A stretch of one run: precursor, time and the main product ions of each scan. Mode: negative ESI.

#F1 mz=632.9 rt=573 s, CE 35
588.9 : 100
518.9 : 7
520.9 : 6
520.0 : 5
517.7 : 3
404.9 : 2

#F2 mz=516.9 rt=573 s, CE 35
404.0 : 100
402.9 : 76
288.9 : 9
272.9 : 6
289.9 : 5
274.0 : 4
472.3 : 1
444.1 : 1

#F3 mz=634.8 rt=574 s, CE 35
588.9 : 100
521.0 : 6
518.9 : 5
519.9 : 4
405.0 : 1
590.9 : 1

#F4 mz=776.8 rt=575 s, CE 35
662.8 : 100
532.8 : 17
548.8 : 11
418.9 : 5
646.8 : 4
289.0 : 2
402.9 : 1
434.9 : 1
632.0 : 1

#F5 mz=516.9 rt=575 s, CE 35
403.9 : 100
402.8 : 78
289.0 : 12
274.1 : 9
510.1 : 6
388.1 : 6
175.0 : 5
273.1 : 4
483.7 : 4
456.5 : 4
501.5 : 3
458.5 : 3
289.9 : 2
490.8 : 2

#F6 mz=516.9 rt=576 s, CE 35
404.9 : 100
402.9 : 52
404.1 : 33
288.9 : 8
275.0 : 7
291.0 : 4
273.0 : 3
388.9 : 2
290.0 : 2
158.9 : 1
445.0 : 1

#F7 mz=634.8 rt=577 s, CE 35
588.8 : 100
518.9 : 6
519.8 : 6
520.9 : 5
517.8 : 2
590.9 : 2
405.9 : 1
403.9 : 1
405.0 : 1

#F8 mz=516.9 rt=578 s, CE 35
404.9 : 100
402.9 : 43
403.9 : 25
289.0 : 8
275.1 : 4
291.0 : 3
273.1 : 2
274.2 : 2
388.9 : 2
290.2 : 2

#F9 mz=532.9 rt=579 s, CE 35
418.9 : 100
289.0 : 13
402.9 : 9
305.0 : 4
175.0 : 1
273.1 : 1

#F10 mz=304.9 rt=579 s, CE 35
174.9 : 100
260.9 : 8
130.9 : 4
259.8 : 2
276.9 : 2

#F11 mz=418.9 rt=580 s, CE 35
304.9 : 100
288.9 : 29

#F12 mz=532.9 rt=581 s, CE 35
418.8 : 100
288.9 : 14
403.0 : 9
304.9 : 3
175.1 : 1

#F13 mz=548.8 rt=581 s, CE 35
434.8 : 100
418.9 : 34
304.9 : 17
289.0 : 7
402.9 : 3
174.9 : 2
459.3 : 1

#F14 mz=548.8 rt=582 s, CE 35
434.9 : 100
418.9 : 34
305.0 : 18
289.0 : 9
403.0 : 4
459.4 : 2
175.0 : 2
387.3 : 1
404.0 : 1
502.9 : 1

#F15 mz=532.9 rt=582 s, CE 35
418.9 : 100
288.9 : 14
403.0 : 9
305.0 : 5
175.0 : 1

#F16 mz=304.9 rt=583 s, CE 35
174.8 : 100
260.9 : 8
130.9 : 3
259.9 : 2
277.0 : 1

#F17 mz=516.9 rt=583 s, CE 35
403.0 : 100
289.0 : 8
273.0 : 5
387.0 : 2
443.1 : 1

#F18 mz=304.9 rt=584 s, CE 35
174.9 : 100
261.0 : 8
130.9 : 4
277.0 : 1
159.0 : 1
146.9 : 1

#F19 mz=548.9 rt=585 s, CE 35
434.9 : 100
418.9 : 31
304.9 : 17
289.0 : 11
459.3 : 5
403.0 : 5
387.2 : 4
404.0 : 2
175.0 : 2
474.9 : 2
502.9 : 1

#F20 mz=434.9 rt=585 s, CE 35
304.9 : 100
289.0 : 12
175.0 : 2
345.1 : 2
290.0 : 1
273.2 : 1

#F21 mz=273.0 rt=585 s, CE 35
158.9 : 100
229.0 : 30
114.9 : 5
199.0 : 2

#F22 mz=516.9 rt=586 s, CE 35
402.9 : 100
289.1 : 7
273.1 : 4
471.1 : 3
443.0 : 2
386.3 : 2
499.1 : 1
387.1 : 1
457.2 : 1

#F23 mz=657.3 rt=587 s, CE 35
567.3 : 100
495.3 : 77
405.3 : 34
477.3 : 30
639.3 : 23
333.3 : 11
537.2 : 9
459.3 : 7
549.4 : 7
597.4 : 6
435.3 : 5
621.4 : 5
289.1 : 4
610.9 : 4

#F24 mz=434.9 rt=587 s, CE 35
305.0 : 100
288.9 : 15
345.3 : 4
273.3 : 2
389.0 : 2
390.8 : 1
175.0 : 1

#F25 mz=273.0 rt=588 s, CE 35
159.0 : 100
228.9 : 33
114.9 : 4
199.0 : 2

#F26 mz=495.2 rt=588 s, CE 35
405.2 : 100
333.3 : 42
289.3 : 19
477.4 : 15
361.3 : 14
375.2 : 10
435.4 : 9
451.2 : 9
459.4 : 4
417.3 : 3
331.2 : 3
433.3 : 3
476.7 : 3
415.3 : 2

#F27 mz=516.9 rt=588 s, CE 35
403.0 : 100
289.0 : 7
273.0 : 3
400.8 : 2
498.7 : 2
473.0 : 2
448.9 : 1
445.0 : 1
480.2 : 1

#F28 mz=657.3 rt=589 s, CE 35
567.3 : 100
495.3 : 72
405.3 : 24
477.3 : 23
639.4 : 21
537.3 : 8
459.3 : 8
333.3 : 7
613.3 : 7
361.4 : 6
549.3 : 5
447.4 : 4
597.6 : 4
531.1 : 3

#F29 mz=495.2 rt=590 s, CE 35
405.2 : 100
333.2 : 50
289.2 : 21
477.3 : 18
451.3 : 14
361.3 : 12
375.3 : 11
435.3 : 9
459.3 : 4
373.2 : 3
433.3 : 3
259.3 : 2
417.3 : 2
415.3 : 2

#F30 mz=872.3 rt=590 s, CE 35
826.4 : 100
781.8 : 69
620.5 : 61
709.5 : 51
781.2 : 48
690.9 : 41
710.4 : 38
851.1 : 34
763.3 : 19
767.0 : 17
818.8 : 17
791.6 : 16
426.2 : 16
590.4 : 13

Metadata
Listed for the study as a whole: food metagenome, blank sample
Instrument: LTQ-FT (Thermo Fisher Scientific)
Sample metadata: organism: food metagenome; food: Honey
Dataset: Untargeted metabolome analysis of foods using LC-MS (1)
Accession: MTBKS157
